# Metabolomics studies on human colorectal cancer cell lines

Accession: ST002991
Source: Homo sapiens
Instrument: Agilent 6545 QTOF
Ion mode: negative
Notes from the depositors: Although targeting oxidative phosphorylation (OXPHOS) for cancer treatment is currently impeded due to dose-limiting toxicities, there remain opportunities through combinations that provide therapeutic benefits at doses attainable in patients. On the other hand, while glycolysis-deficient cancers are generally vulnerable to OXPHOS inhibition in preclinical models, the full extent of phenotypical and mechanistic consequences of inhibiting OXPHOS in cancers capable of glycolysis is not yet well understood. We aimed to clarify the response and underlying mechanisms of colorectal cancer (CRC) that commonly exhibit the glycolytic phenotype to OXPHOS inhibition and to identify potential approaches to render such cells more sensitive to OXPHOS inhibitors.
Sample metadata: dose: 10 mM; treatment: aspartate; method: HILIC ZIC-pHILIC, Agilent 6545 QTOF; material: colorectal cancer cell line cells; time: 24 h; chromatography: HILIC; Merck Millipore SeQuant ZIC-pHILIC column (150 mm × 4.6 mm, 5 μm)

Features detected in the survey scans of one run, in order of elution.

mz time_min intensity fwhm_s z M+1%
712.522 3.40 4.4e3 6 - -
285.221 3.40 3.6e3 38 - -
824.563 3.40 3.3e3 51 - -
301.236 3.40 3.3e3 7 - -
497.245 3.40 3.2e3 29 - -
601.513 3.40 2.9e3 52 - -
349.240 3.40 2.2e3 18 - -
647.615 3.41 1.0e4 30 - -
769.554 3.41 7.1e3 36 - -
756.578 3.41 5.4e3 37 - -
672.487 3.41 5.2e3 37 - -
856.599 3.41 4.8e3 37 - -
810.673 3.41 4.0e3 34 - -
534.558 3.41 3.6e3 34 - -
144.992 3.41 3.6e3 28 - -
674.632 3.41 3.6e3 32 - -
621.627 3.41 3.4e3 21 - -
805.571 3.42 7.2e3 39 - -
555.270 3.42 5.5e3 31 - -
664.621 3.42 4.6e3 30 - -
686.515 3.42 3.4e3 43 1 68
813.661 3.42 2.6e3 11 - -
890.672 3.42 2.5e3 18 - -
724.522 3.43 1.1e4 45 - -
253.216 3.43 1.1e4 34 - -
738.507 3.43 1.0e4 37 - -
770.565 3.43 8.9e3 42 1 62
342.246 3.43 5.6e3 43 - -
305.247 3.43 5.2e3 37 - -
877.618 3.43 4.7e3 35 - -
718.526 3.43 4.0e3 34 - -
753.552 3.43 3.9e3 44 - -
718.561 3.43 2.7e3 3 - -
732.553 3.43 2.6e3 21 - -
814.666 3.43 2.4e3 11 - -
636.617 3.43 2.3e3 4 - -
873.643 3.44 9.2e3 30 - -
421.225 3.44 6.4e3 33 - -
827.677 3.44 5.9e3 35 - -
253.234 3.44 5.8e3 34 - -
